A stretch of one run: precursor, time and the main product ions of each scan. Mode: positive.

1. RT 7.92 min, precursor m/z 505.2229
strong (>30%): 487.2576 488.2715 496.8362
medium (5-30%): 445.0282 461.8721 473.4067 447.2697 448.7681 417.1195 391.2099 460.9275 283.0758 469.1812 446.1519

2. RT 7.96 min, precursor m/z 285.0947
strong (>30%): 266.8955 239.1936 268.0946
medium (5-30%): 229.0403 243.1369 269.0280 227.0581 222.9810 211.0180 173.0252 224.1842 203.0503 155.1229 175.0078

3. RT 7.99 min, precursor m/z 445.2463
strong (>30%): 427.2182 429.1012 428.3211 400.8589
medium (5-30%): 325.0867 436.7807 403.7619 341.1945 429.9696 342.8270 382.4535 385.9485 271.1150 413.0087

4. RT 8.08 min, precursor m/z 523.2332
strong (>30%): 505.0368 465.1245
medium (5-30%): 506.0665 463.2421 514.7752 479.9296 464.0202 448.8258
weak (<5%): 487.2987 438.8015 506.9368

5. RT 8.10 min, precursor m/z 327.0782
strong (>30%): 250.9252 105.0223 205.1400
medium (5-30%): 309.1597 223.0401 207.0444 175.0706 295.2783 206.1202
weak (<5%): 253.2717 267.2038

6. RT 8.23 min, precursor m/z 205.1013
strong (>30%): 187.0405 203.0898 202.1631 163.9812
medium (5-30%): 149.0466 163.1169 146.9810 135.1471 152.0172 159.0902 200.2541 187.9603
weak (<5%): 150.9488 94.9961

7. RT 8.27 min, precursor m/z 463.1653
strong (>30%): 407.1017 463.1628
medium (5-30%): 275.0078 351.0391

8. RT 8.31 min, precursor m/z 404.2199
strong (>30%): 386.1712 387.2716 372.2894 344.0610 284.8504
medium (5-30%): 340.9619 346.1570 368.1044 369.0674 243.1186 376.2698 373.3079 123.0152 363.0393

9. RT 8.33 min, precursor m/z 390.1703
strong (>30%): 335.0440
medium (5-30%): 161.0360 334.1386 149.0359 333.1360 205.1010 259.0131 175.0154 239.0476 227.0459

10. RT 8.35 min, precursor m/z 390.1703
strong (>30%): 372.1210 373.0068 334.1812
medium (5-30%): 335.0358 325.1444 333.1405 329.3289 358.2910 346.0750

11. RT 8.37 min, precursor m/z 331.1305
strong (>30%): 274.9935 174.9412 252.9801
medium (5-30%): 231.0650 254.9461 313.1111 271.2596 203.1382 227.1366 83.0374 181.0361
weak (<5%): 283.1229 295.3087 101.0674

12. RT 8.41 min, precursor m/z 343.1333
strong (>30%): 223.0583 104.9910
medium (5-30%): 221.0456 325.2067
weak (<5%): 343.1336

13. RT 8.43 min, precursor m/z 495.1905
strong (>30%): 439.1179
medium (5-30%): 369.1360

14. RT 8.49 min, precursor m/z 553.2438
strong (>30%): 469.1457 495.1291 536.1917 534.9880
medium (5-30%): 493.3847 490.0296 412.7600 468.0973 509.2614 510.0427 518.2172 508.4217 536.9285 372.0134

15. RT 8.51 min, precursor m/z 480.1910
strong (>30%): 463.1532
medium (5-30%): 424.2012 423.1723 462.1941 435.8399 370.2337
weak (<5%): 369.2397 419.9841 425.1891

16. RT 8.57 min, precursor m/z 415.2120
strong (>30%): 119.0568 295.0951
medium (5-30%): 397.1160 277.0207 127.0445 279.1599
weak (<5%): 133.0391 247.1581

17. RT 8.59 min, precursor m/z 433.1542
strong (>30%): 320.8986 322.8617
medium (5-30%): 377.0941 318.8981 210.9445 279.0068 208.8654 245.0113

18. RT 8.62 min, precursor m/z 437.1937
strong (>30%): 324.8860 322.9109
medium (5-30%): 419.3006 303.1362 428.9127 420.3088 326.9382 396.0738 377.2140 210.9614 428.2959 401.1166
weak (<5%): 405.2231 393.3070

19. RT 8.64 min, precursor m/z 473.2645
strong (>30%): 455.1525
medium (5-30%): 428.9555 415.3064 412.8480 337.3974 330.3468 387.8948 464.6740 456.3120 377.3898 437.4053 454.5100 375.2352 443.3465

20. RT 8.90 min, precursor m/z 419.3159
strong (>30%): 275.0696 127.0934 293.1348
medium (5-30%): 401.2457 149.0147 402.1507
weak (<5%): 361.1884

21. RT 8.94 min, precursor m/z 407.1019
strong (>30%): 351.1003 389.2445 344.2091
medium (5-30%): 388.3828 361.4443 372.2469 390.3164 347.2935 277.2023 239.1784 309.1899 295.0472 402.9594 304.2090

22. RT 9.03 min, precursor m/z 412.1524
strong (>30%): 351.1278
medium (5-30%): 394.1909 395.2927

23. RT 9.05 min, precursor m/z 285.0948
strong (>30%): 241.0659 267.2549 223.0536 225.1495
medium (5-30%): 229.0355 266.1393 243.1788 249.1212 239.1170 268.9864 257.1467 211.1538 268.0947 179.0851

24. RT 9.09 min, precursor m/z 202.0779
strong (>30%): 161.0254 184.9973 184.1656 200.2359
medium (5-30%): 199.1426 159.9922 142.1827 198.2212 131.9188 142.9985
weak (<5%): 144.1124 124.1289

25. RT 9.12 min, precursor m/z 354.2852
strong (>30%): 103.0231 175.0310 337.0655

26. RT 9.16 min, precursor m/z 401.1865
strong (>30%): 301.1231 383.1050 300.1987
medium (5-30%): 299.1816 343.1425 384.0748 341.0100 357.1599 311.2317 392.3831 201.0452 365.1703 200.0905 386.0709

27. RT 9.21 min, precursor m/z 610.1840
strong (>30%): 355.0699
medium (5-30%): 221.0842 285.0095 299.0614 149.0448 281.0509 400.9839 239.0946 415.0361 418.9947

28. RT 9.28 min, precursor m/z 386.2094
strong (>30%): 369.1415
medium (5-30%): 368.1891 247.1220 325.1349

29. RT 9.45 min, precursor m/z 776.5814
strong (>30%): 591.5466 759.6390
medium (5-30%): 758.2799 733.4302 522.8944 720.4285 716.1196 183.9293 717.0410 675.3203 684.3514 740.2931 670.9705 730.1345

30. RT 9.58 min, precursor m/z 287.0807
strong (>30%): 177.0390
medium (5-30%): 269.1492 287.0818 259.1639
weak (<5%): 227.1392

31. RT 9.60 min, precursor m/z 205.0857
strong (>30%): 149.0397 187.1701 163.9946 163.1090
medium (5-30%): 187.9444 133.0926 121.1225 146.9270 202.1749 135.1009 145.1317 177.1310 200.7927 202.9159

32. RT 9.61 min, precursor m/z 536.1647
strong (>30%): 299.0612 281.0508 149.0447 344.9765
medium (5-30%): 415.0365 221.0842 359.0279 167.0553 326.9665 341.0179 223.0636 225.0425 147.0653 239.0950

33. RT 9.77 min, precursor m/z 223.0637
strong (>30%): 105.0336 223.0633 207.0321 209.0112
medium (5-30%): 145.0647 205.1009
weak (<5%): 117.0696 164.9576

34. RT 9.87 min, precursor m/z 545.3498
strong (>30%): 527.2340 528.2339 485.1212 501.7757
medium (5-30%): 487.2727 500.7274 499.4194 486.1501 374.2892 371.3936 351.1956 363.2245 471.2236 502.7162

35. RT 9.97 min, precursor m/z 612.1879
strong (>30%): 357.0667 355.0694 356.0708 221.0834
medium (5-30%): 287.0056 285.0094 595.1631 149.0445 539.0984 301.0580 281.0522 402.9830 417.0325 286.0096

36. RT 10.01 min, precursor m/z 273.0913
strong (>30%): 255.2514
medium (5-30%): 241.2122 256.0635 213.1243 245.1761 227.1866 215.1665 217.1702 180.1583 149.0160 229.1514 238.0870 159.0800 139.0589

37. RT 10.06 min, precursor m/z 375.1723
strong (>30%): 319.0408
weak (<5%): 357.1738

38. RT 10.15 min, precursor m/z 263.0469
strong (>30%): 245.1068 105.0524
medium (5-30%): 203.1185 189.0775 222.0232 161.0974 235.0422 153.1267 165.0846 163.0606 177.1451
weak (<5%): 207.1620 179.0996 128.9484

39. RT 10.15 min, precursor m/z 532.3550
strong (>30%): 375.1718 431.2341
medium (5-30%): 487.2965 532.3531

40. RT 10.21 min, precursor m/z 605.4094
strong (>30%): 547.3527
medium (5-30%): 546.3974 545.3487 587.2613 265.2507 549.2874 267.2071 588.3858
weak (<5%): 560.8839 509.2845

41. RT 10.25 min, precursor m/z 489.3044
strong (>30%): 377.1778 376.1750
medium (5-30%): 433.2401 320.1125 321.1151 375.1715 432.2370 319.1082

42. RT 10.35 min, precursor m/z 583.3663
strong (>30%): 525.2758 565.3038
medium (5-30%): 566.2797 549.2784 523.3574 482.0116 530.7045 539.5092 567.2454 528.2947 536.3756 509.1512 409.2584 547.3385

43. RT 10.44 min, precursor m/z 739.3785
strong (>30%): 641.5237 695.2434 722.2501 721.5250 531.2798 545.4608 679.4325 720.8925 730.4891
medium (5-30%): 703.2935 665.3734 676.3311 569.3893 525.3752

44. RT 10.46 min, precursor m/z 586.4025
strong (>30%): 526.3003 525.2403 569.4510 487.3147 545.2463
medium (5-30%): 527.2907 542.9891 431.2300 531.2334 530.3422 568.5018 567.7687
weak (<5%): 529.2413

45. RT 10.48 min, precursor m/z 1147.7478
strong (>30%): 662.4620 1129.4910 1081.6476 1089.7418 1131.3289 1115.6517 1127.3440 531.4626 918.3263 1098.9838 1125.1851 503.2012 1132.3936 661.4668

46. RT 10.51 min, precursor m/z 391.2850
strong (>30%): 279.1217 148.9475
medium (5-30%): 113.1059 261.1291 167.0158 373.3602

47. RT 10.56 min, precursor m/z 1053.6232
strong (>30%): 997.5350
medium (5-30%): 998.5436 1035.6467 613.4773 551.2800 1028.0684 719.6047 1013.3151 1051.2017 1011.5436 941.3837 993.3997 1023.7156 1022.2844

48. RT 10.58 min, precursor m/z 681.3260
strong (>30%): 195.0402 664.6016 663.2300 647.2816 654.8736
medium (5-30%): 649.4570 473.1688 653.5557 528.5399 160.1776 609.4437 607.1496 633.2318 281.0402

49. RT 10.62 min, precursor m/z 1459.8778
strong (>30%): 668.4050 1250.4652 951.9495 1187.4951 531.2817 1276.6927 973.1729 1358.9318 1274.0493
medium (5-30%): 1247.0443 1397.6476 1452.4890 559.9901 1398.5879

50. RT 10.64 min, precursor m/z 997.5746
strong (>30%): 510.2823 509.2788 511.2856

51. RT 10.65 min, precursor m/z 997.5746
strong (>30%): 510.3444 511.2960 509.2342
medium (5-30%): 941.7566 940.6604
weak (<5%): 979.6173

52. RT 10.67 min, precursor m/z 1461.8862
strong (>30%): 1399.8657 1427.3112 1351.8630 1425.4771 1444.7273 990.4297 1431.1705 1443.1724 977.0629 1376.5077 1042.4945 1400.8627
medium (5-30%): 1424.5906 1443.9696

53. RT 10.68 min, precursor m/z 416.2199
strong (>30%): 399.2778
medium (5-30%): 360.0757 327.0683 324.0465 386.1702 337.3907 398.0860 357.1287 341.7450 388.8071 345.2965 290.1393 302.2963
weak (<5%): 119.1231

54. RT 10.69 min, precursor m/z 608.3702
strong (>30%): 122.0813 405.3155 548.2097 550.2184
medium (5-30%): 568.2288 549.2117 535.1792 508.2787 133.0857 566.2305 591.2335 493.1501 358.9035 223.8182

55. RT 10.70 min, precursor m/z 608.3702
strong (>30%): 551.3702 553.2615 550.3557 549.2438 548.4093
medium (5-30%): 552.4024 528.3061 591.3583 572.3815 554.0276 593.3356 465.3728 602.3308 592.3038

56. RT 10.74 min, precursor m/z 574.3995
strong (>30%): 487.3492
medium (5-30%): 556.7071 557.4943 547.1436 431.2496 488.2804 385.2867 530.4580 486.0182 514.3060 516.5173
weak (<5%): 213.0414

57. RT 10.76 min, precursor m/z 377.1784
strong (>30%): 321.1151 265.0523 264.0500 320.1124 377.1778
medium (5-30%): 263.0464

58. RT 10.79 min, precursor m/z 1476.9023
strong (>30%): 875.6270 531.5611 1445.2998 1463.2933 990.4664 1299.8805 1472.3748 1336.1564 876.6898 1216.3888 1413.4746 1220.2461 1345.1625 1458.7655

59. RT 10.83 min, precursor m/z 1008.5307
strong (>30%): 991.3068 935.5842 990.0743 907.6226
medium (5-30%): 829.5713 487.2220 708.1316 948.2241 910.6534 926.8458 630.4737 667.3425 952.4379 813.1182

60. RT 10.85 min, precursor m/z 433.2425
strong (>30%): 98.9843 210.9500
medium (5-30%): 208.9531 320.9190 377.1780
weak (<5%): 377.0915 322.9163 244.9972 212.9465

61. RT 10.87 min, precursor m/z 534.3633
strong (>30%): 377.1776 433.2404 376.1748 432.2369 489.3024
medium (5-30%): 375.1717 195.0024 534.3624 431.2330
weak (<5%): 488.2984

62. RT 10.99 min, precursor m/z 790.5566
strong (>30%): 605.6072
medium (5-30%): 773.5812
weak (<5%): 772.2510

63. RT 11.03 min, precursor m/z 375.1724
strong (>30%): 319.1094 375.1720 263.0468

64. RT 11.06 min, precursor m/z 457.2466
strong (>30%): 367.7973 439.3382 425.1359 411.0425 415.1660 309.8571 397.3762 412.9021 355.0993 251.0728 252.2841
medium (5-30%): 105.1353 316.2034 448.2406

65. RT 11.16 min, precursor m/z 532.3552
strong (>30%): 376.1750 432.2372 375.1717 488.3000
medium (5-30%): 431.2345 195.0025

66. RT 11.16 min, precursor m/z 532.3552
strong (>30%): 488.2985
medium (5-30%): 432.2348 487.4056 431.2473

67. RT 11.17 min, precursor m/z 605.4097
strong (>30%): 265.2814 549.3950 266.9268 570.3846 545.3353 587.5732 546.2539 526.4359 547.3050 247.2117 550.1965
medium (5-30%): 153.1720 531.6178 137.1835

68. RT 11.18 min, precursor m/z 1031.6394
strong (>30%): 975.4409 976.4432 919.3795
medium (5-30%): 920.3798 263.0443 531.2597 563.2186 723.7448 534.8367 548.9635 368.4013
weak (<5%): 668.1554 353.4227 439.2964

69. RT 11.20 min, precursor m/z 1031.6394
strong (>30%): 975.5236 974.4819 976.5833
medium (5-30%): 1013.5923 919.7095 1015.5177 1014.4957 545.2473
weak (<5%): 988.2870

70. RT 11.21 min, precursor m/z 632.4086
strong (>30%): 572.1908 128.1069 146.1174
medium (5-30%): 614.1829 146.9120 547.2371 508.2675 573.1890 561.2252 590.2032 531.2596 510.2661 530.4720 430.2100

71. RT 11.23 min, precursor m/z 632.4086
strong (>30%): 614.2983 572.2174
medium (5-30%): 573.4047 570.3384 604.2458 589.0300 508.3835 571.3051 385.2368 531.3546 543.3732 184.0603 584.8959 550.1931

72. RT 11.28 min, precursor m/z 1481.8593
strong (>30%): 995.5126 1425.9490 1463.7355
medium (5-30%): 1017.4631 877.5383 1452.2460 1109.4763 939.7155 974.2860 531.2102 973.6742 1250.4614 1361.1123 1421.8043

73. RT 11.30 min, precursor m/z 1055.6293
strong (>30%): 1055.6398 531.3135 547.3263
medium (5-30%): 998.4746 999.5762
weak (<5%): 1019.5575 995.4197 547.9825 1037.7852 587.3187 569.3594 571.4841

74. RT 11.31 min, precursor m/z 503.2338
strong (>30%): 447.1475
medium (5-30%): 503.2393 217.0682 353.2327

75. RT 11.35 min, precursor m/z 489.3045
strong (>30%): 377.1778 376.1755
medium (5-30%): 321.1148 320.1126 433.2404 375.1724 319.1110

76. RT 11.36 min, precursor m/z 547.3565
strong (>30%): 431.2299 375.1716 529.1865 376.1574
medium (5-30%): 319.0929 532.7819 500.1002 137.1468 505.8862 352.2463 198.0352 328.0135 539.2437 278.1994

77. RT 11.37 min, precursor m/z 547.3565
strong (>30%): 487.3056
medium (5-30%): 529.2691 515.2560 530.3087 538.5003 488.4008 489.2387 491.3494
weak (<5%): 405.2989 531.8703

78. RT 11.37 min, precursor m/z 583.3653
strong (>30%): 543.2534 525.2513 97.0759
medium (5-30%): 375.1531 561.2712 504.3192 376.1707 548.7510 502.3442 500.6642 314.6923 314.9225 417.8560 285.1284

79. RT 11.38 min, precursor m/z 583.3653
strong (>30%): 525.3130 565.3315
medium (5-30%): 566.4242 323.2303 549.2280 509.2422 523.2635 567.1082 527.1642 577.4464 508.2385 551.2748 540.1744 403.3332

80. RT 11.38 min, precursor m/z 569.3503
strong (>30%): 511.2849
medium (5-30%): 405.3138 510.2819 337.0245 121.0648 393.0868 554.1567 475.1684 182.8878 531.2388
weak (<5%): 513.2231 457.1594

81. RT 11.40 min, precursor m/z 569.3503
strong (>30%): 513.2939 511.3774 552.3189 393.1918 449.1712 551.3408
medium (5-30%): 514.4211 560.4001 533.2626 495.3134 509.3195 405.3867 554.3241 512.3116

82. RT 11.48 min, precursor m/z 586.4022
strong (>30%): 526.2960 525.3290 569.5111 487.3419
medium (5-30%): 545.3254 527.3278 568.5633 431.2722 550.4639
weak (<5%): 543.3664 531.2061 529.2579 544.2028 530.2883

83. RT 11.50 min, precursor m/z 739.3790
strong (>30%): 641.6433 721.4999 720.7402 694.1200 531.3749 695.3397 567.4319 722.2188 640.4744 703.4319 705.1583
medium (5-30%): 696.9390 681.4124 652.3334

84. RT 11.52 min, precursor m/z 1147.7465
strong (>30%): 1129.0856 1099.8401 1007.5679 987.6573 1059.7496 1139.9155 1062.3219 912.3152 667.1294 1086.5728 1085.8282 1060.5507 1105.3927 1094.2103

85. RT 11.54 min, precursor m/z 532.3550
strong (>30%): 375.1714 431.2337
medium (5-30%): 487.2962 532.3529
weak (<5%): 319.1072

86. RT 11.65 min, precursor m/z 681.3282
strong (>30%): 195.0785 663.5071
medium (5-30%): 625.0369 636.8649 620.3167 547.3772 569.3781 491.3512 577.6119 462.2644 548.2066 659.4279 538.4399 634.3941

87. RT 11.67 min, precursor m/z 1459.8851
strong (>30%): 1404.0085 973.4080 887.3456 1429.4443 1397.6183 1442.9689 1361.3923 1377.8712 1408.2471 1175.6755 1415.1503 1386.6956 1264.5782
medium (5-30%): 1451.8278

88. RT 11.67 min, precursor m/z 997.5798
strong (>30%): 510.2820 511.2848 509.2774
medium (5-30%): 531.2621 545.3411
weak (<5%): 726.5497 875.6335 213.8929 263.0422 530.1617 588.3854 321.1091 704.5474 97.1177

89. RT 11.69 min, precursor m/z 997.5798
strong (>30%): 510.3889 509.2837 511.3013

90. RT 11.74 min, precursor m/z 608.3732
strong (>30%): 548.2974 591.1821
medium (5-30%): 553.2533 552.2763 549.2738 590.3948 550.2574 551.2953 572.1862 592.0588
weak (<5%): 493.2531 309.2835 606.3278 545.4233

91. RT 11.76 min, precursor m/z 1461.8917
strong (>30%): 1398.9884 1379.4025 1377.6229 1342.5825 1359.6057 661.2882 1374.2892 1441.8331 1376.8036 573.2263 1118.5026 1444.4364 856.1857 1402.3998

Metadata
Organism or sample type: Homo sapiens
Instrument: LTQ Orbitrap Velos
Study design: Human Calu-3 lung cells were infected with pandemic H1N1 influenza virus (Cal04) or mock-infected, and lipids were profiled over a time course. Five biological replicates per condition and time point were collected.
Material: cultured lung cells, lipid extract
Method: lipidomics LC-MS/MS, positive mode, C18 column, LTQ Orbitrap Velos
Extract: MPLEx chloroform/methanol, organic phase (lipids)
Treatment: mock infection
Time: 24 h
Strain: Calu-3
Dataset: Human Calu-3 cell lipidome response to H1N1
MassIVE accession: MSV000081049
